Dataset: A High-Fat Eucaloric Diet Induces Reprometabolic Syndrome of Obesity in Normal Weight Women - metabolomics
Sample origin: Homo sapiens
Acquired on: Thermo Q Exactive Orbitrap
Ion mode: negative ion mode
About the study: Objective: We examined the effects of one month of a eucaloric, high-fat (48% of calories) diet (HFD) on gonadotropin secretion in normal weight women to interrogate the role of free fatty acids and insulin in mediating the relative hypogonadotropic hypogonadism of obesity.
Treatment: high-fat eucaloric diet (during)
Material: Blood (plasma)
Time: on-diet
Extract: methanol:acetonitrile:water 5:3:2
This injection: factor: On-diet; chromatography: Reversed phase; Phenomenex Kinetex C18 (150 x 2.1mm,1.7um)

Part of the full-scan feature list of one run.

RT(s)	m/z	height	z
109	412.967	1.5e5	-
109	229.181	1.3e5	-
109	197.191	1.1e5	-
109	481.281	9.5e4	-
109	158.118	7.3e4	-
109	96.968	5.9e4	-
109	253.112	4.8e4	-
109	101.023	2.0e5	-
109	93.000	1.5e5	-
109	241.181	1.3e5	-
109	241.057	1.2e5	-
109	161.063	1.1e5	-
109	243.197	1.0e5	-
109	167.071	4.4e4	-
109	191.093	4.0e4	-
109	301.079	4.0e4	-
110	177.095	2.7e5	-
110	237.116	1.6e5	-
110	217.062	7.8e4	-
110	159.102	6.6e4	-
110	211.206	6.2e4	-
110	219.106	4.8e4	-
110	287.063	4.6e4	-
110	99.007	4.2e4	-
110	142.982	3.8e4	-
110	161.082	3.8e4	-
110	87.044	2.3e5	-
110	190.050	8.7e4	-
110	196.901	7.8e4	-
110	256.847	6.8e4	-
110	192.911	6.0e4	-
110	99.044	5.6e4	-
110	136.039	4.6e4	-
110	135.970	3.4e5	-
110	99.924	1.6e5	-
110	118.917	1.6e5	-
110	255.196	7.9e4	-
110	272.884	7.5e4	-
110	317.216	6.4e4	-
110	105.018	5.8e4	-
110	116.079	5.4e4	-
110	108.005	4.7e4	-
110	101.932	4.1e4	-
111	321.027	3.5e5	-
111	223.100	3.4e5	1
111	145.051	2.9e5	-
111	136.890	2.9e5	-
111	353.032	2.3e5	-
111	323.039	2.2e5	-
111	329.047	2.2e5	-
111	71.012	2.2e5	-
111	91.002	1.6e5	-
111	209.004	1.3e5	-
111	378.996	1.3e5	-
111	277.034	1.2e5	-
111	155.082	1.1e5	-
111	355.029	1.0e5	-
111	416.981	8.5e4	-
111	347.047	8.4e4	-
111	81.044	7.9e4	-
111	108.044	7.8e4	-
111	225.222	7.2e4	-
111	117.054	7.1e4	-
111	257.212	5.7e4	-
111	164.082	5.7e4	-
111	132.899	4.3e4	-
111	123.044	4.1e4	-
111	101.059	2.7e5	-
111	329.234	2.4e5	1
111	128.034	2.4e5	-
111	195.905	1.9e5	-
111	383.007	1.8e5	-
111	163.079	1.5e5	-
111	162.019	1.5e5	-
111	434.991	1.4e5	1
111	216.853	1.2e5	-
111	380.051	1.2e5	-
111	116.931	1.2e5	-
111	156.000	1.1e5	-
111	142.050	8.1e4	-
111	262.059	7.6e4	-
111	136.990	7.0e4	-
111	433.236	5.6e4	-
111	313.239	4.9e4	-
111	341.110	4.3e4	-
111	288.085	2.6e5	-
111	357.156	2.5e5	-
111	343.140	2.4e5	-
111	215.165	2.3e5	-
111	357.014	2.1e5	-
111	360.066	1.7e5	-
111	389.069	1.6e5	-
111	116.923	1.5e5	-
111	174.055	1.2e5	-
111	482.262	1.1e5	-
111	423.027	1.1e5	-
111	85.028	9.7e4	-
111	116.933	9.5e4	-
111	361.063	9.0e4	-
111	397.022	9.0e4	-
111	155.070	8.8e4	-
111	113.023	7.3e4	-
111	426.999	7.3e4	-
111	303.093	7.3e4	-
111	608.358	5.9e4	-
111	156.004	5.1e4	-
112	381.048	4.0e5	1
112	297.135	3.2e5	1
112	222.066	2.3e5	-
112	353.071	2.2e5	-
112	521.119	1.9e5	1
112	436.989	1.6e5	-
112	276.058	1.5e5	-
112	243.078	1.2e5	-
112	209.085	1.1e5	-
112	571.096	1.1e5	-
112	96.976	1.1e5	-
112	269.212	1.0e5	-
112	383.061	9.9e4	-
112	435.020	9.4e4	-
112	409.236	7.1e4	-
112	445.010	6.9e4	-
112	378.242	6.6e4	-
112	304.070	6.4e4	-
112	241.217	6.2e4	-
112	74.989	6.0e4	-
112	348.001	5.9e4	-
112	327.094	5.7e4	-
112	399.004	5.6e4	-
112	111.044	5.6e4	-
112	359.011	3.5e5	1
112	134.957	2.3e5	-
112	282.084	8.1e4	-
112	263.056	7.9e4	-
112	269.069	7.4e4	-
112	322.027	6.2e4	-
112	152.967	2.9e5	-
112	505.233	1.6e5	-
112	243.071	1.6e5	-
112	324.094	1.1e5	-
112	383.193	9.9e4	-
112	337.055	9.3e4	-
112	517.270	8.8e4	-
112	198.931	8.5e4	-
112	315.182	7.9e4	-
112	397.076	7.6e4	-
112	369.045	7.1e4	-
112	103.039	6.7e4	-
112	131.070	6.7e4	-
113	281.089	3.8e5	-
113	425.131	3.4e5	1
113	276.053	3.1e5	1
113	375.053	2.4e5	-
113	367.087	2.3e5	-
113	76.967	2.1e5	-
113	71.271	1.6e5	-
113	74.775	1.4e5	-
113	537.238	1.3e5	-
113	346.050	1.2e5	-
113	219.041	1.1e5	-
113	127.039	9.7e4	-
113	263.132	9.3e4	-
113	734.411	9.3e4	-
113	289.084	8.3e4	-
113	122.974	8.2e4	-
113	389.014	7.2e4	-
113	66.643	6.8e4	-
113	343.063	5.8e4	-
113	450.994	5.5e4	-
113	297.065	2.3e5	-
113	381.102	2.1e5	-
113	151.039	1.9e5	-
113	184.915	1.7e5	-
113	780.416	1.5e5	1
113	223.046	1.1e5	-
113	794.433	1.0e5	-
113	268.072	9.2e4	-
113	132.922	8.1e4	-
113	489.147	7.4e4	-
113	65.141	7.4e4	-
113	289.077	7.2e4	-
113	524.299	6.6e4	-
113	99.007	5.2e4	-
113	205.073	4.1e4	-
113	115.039	2.8e5	-
113	185.154	1.8e5	-
113	135.044	1.2e5	-
113	203.056	8.6e4	-
113	127.075	8.4e4	-
113	254.151	7.0e4	-
113	122.023	6.3e4	-
114	248.080	3.7e5	-
114	129.054	2.7e5	-
114	551.254	2.3e5	1
114	619.290	1.7e5	-
114	135.894	1.2e5	-
114	113.059	9.7e4	-
114	303.073	8.9e4	-
114	305.161	7.6e4	-
114	595.289	6.5e4	-
114	74.989	6.5e4	-
114	389.237	6.0e4	-
114	225.062	4.1e5	-
114	279.164	3.2e5	-
114	211.046	2.4e5	-
114	595.495	1.2e5	-
114	241.039	1.1e5	-
114	167.037	8.3e4	-
114	115.006	8.0e4	-
114	149.060	5.9e4	-
114	137.023	5.5e4	-
114	291.200	3.9e5	1
114	134.024	3.7e5	-
114	243.160	2.3e5	-
114	182.988	1.7e5	-
114	166.040	1.6e5	-
114	206.898	6.2e4	-
114	263.130	5.5e4	-
114	132.899	4.6e4	-
115	73.028	2.8e5	-
115	569.366	1.2e5	-
115	435.203	9.8e4	-
115	421.187	7.8e4	-
115	157.061	6.3e4	-
115	108.005	6.2e4	-
115	353.201	4.3e5	1
115	116.923	1.1e5	-
115	512.299	8.8e4	-
115	218.963	5.9e4	-
115	223.028	1.3e5	-
115	115.919	1.3e5	-
115	788.543	9.5e4	-
115	166.993	7.5e4	-
115	138.909	6.9e4	-
115	134.046	5.1e4	-
115	277.148	4.8e4	-
116	100.932	3.8e5	-
116	138.019	3.3e5	-
116	421.226	2.6e5	1
116	172.040	2.0e5	-
116	144.922	2.0e5	-
116	253.093	1.9e5	-
116	397.227	1.8e5	-
116	299.260	1.1e5	-
116	305.033	8.6e4	-
116	760.514	8.1e4	-
116	255.160	7.6e4	-
116	393.172	7.3e4	-
116	174.954	7.0e4	-
116	183.012	5.2e4	-
116	138.030	4.8e4	-
116	261.026	4.7e4	-
116	101.932	4.7e4	-
116	812.539	4.6e4	-
116	254.961	4.5e4	-
116	232.979	4.4e4	-
116	99.044	4.2e4	-
116	190.954	4.2e4	-
116	165.091	1.9e5	-
116	622.335	1.6e5	-
116	305.216	1.5e5	-
116	323.190	1.2e5	-
116	452.279	1.2e5	-
116	441.253	7.3e4	-
116	172.062	6.8e4	-
116	157.068	5.4e4	-
116	235.101	5.2e4	-
116	119.060	4.8e4	-
116	556.326	4.5e5	1
116	568.363	4.3e5	-
116	313.115	2.5e5	-
116	608.319	2.2e5	1
116	271.229	1.6e5	-
116	136.039	1.4e5	-
116	720.898	1.4e5	2
116	156.066	1.3e5	-
116	612.261	1.1e5	-
116	229.181	8.7e4	-
116	581.241	8.6e4	-
116	526.315	8.3e4	-
116	584.357	6.6e4	-
116	329.197	5.4e4	-
116	871.692	4.3e4	-
117	834.530	4.5e5	1
117	162.103	4.1e5	-
117	810.530	2.8e5	1
117	163.096	2.0e5	-
117	885.551	1.4e5	-
117	602.347	1.2e5	-
117	116.924	1.1e5	-
117	303.200	7.4e4	-
117	367.216	7.0e4	-
117	624.314	6.2e4	-
117	104.024	5.9e4	-
117	205.073	5.7e4	-
117	107.037	5.6e4	-
117	295.086	5.5e4	-
117	253.145	5.5e4	-
117	141.066	4.8e4	-
117	102.018	4.6e4	-
117	750.531	4.4e4	-
117	190.050	4.3e4	-
117	407.208	1.5e5	-
117	866.554	5.8e4	-
117	623.338	5.1e4	-
117	201.149	1.6e5	-
117	480.310	1.3e5	-
117	307.195	1.2e5	-
117	530.302	6.6e4	-
117	286.087	6.1e4	-
117	638.369	5.7e4	-
118	556.353	2.8e5	-
118	162.099	2.7e5	-
118	786.530	2.5e5	1
118	542.337	2.3e5	-
118	337.206	1.7e5	-
118	636.350	1.4e5	-
118	779.564	1.4e5	-
118	500.279	1.0e5	-
118	183.102	8.7e4	-
118	284.104	7.2e4	-
118	238.097	6.7e4	-
118	208.119	6.2e4	-
118	838.562	5.9e4	-
118	666.400	5.4e4	-
118	163.079	5.1e4	-
118	603.351	5.0e4	-
118	650.367	4.3e4	-
118	653.302	4.0e4	-
118	141.985	3.8e4	-
118	150.001	3.0e5	-
118	213.149	2.8e5	-
118	208.105	2.1e5	-
118	199.133	2.0e5	-
118	588.331	1.1e5	-
118	381.232	9.1e4	-
118	373.242	8.4e4	-
118	886.553	8.3e4	-
118	604.363	8.3e4	-
118	761.583	7.9e4	-
118	375.258	5.9e4	-
118	225.113	5.8e4	-
118	538.351	5.1e4	-
118	125.023	5.1e4	-
118	315.099	4.8e4	-
118	566.382	3.8e4	-
118	137.023	3.2e4	-
118	580.327	9.7e4	-
118	419.248	9.7e4	-
118	747.567	7.4e4	-
118	353.216	5.8e4	-
118	351.221	5.4e4	-
118	717.527	5.0e4	-
119	321.211	6.1e4	-
119	371.085	5.5e4	-
119	168.988	4.3e4	-
119	284.195	4.3e4	-
119	257.176	1.7e5	-
119	152.034	1.2e5	-
119	277.144	9.1e4	-
120	504.310	4.4e4	-
120	473.283	1.9e5	1
120	419.230	7.1e4	-
120	357.087	5.2e4	-
120	528.274	5.1e4	-
120	143.045	4.8e4	-
120	524.148	3.6e4	-
120	290.198	4.7e4	-
120	343.071	4.6e4	-
120	195.138	3.4e4	-
121	199.170	1.7e5	-
121	270.208	1.6e5	-
121	343.213	1.3e5	-
121	590.348	5.9e4	-
121	212.094	5.6e4	-
121	305.180	5.3e4	-
121	299.198	5.1e4	-
121	268.192	5.0e4	-
121	213.089	4.7e4	-
121	209.118	2.2e5	-
121	211.127	1.3e5	-
121	632.319	8.9e4	-
121	646.335	7.6e4	-
121	389.238	4.5e4	-
121	347.187	2.7e5	1
121	269.176	8.0e4	-
121	417.232	5.7e4	-
121	198.931	3.9e4	-
121	281.140	3.8e4	-
122	478.294	3.0e5	1
122	313.120	1.5e5	-
122	599.321	5.9e4	-
122	80.024	5.5e4	-
122	125.054	3.9e4	-
122	195.102	3.9e4	-
122	153.091	2.7e5	-
122	297.047	2.3e5	-
122	315.058	5.7e4	-
123	215.051	1.5e5	-
123	291.162	6.9e4	-
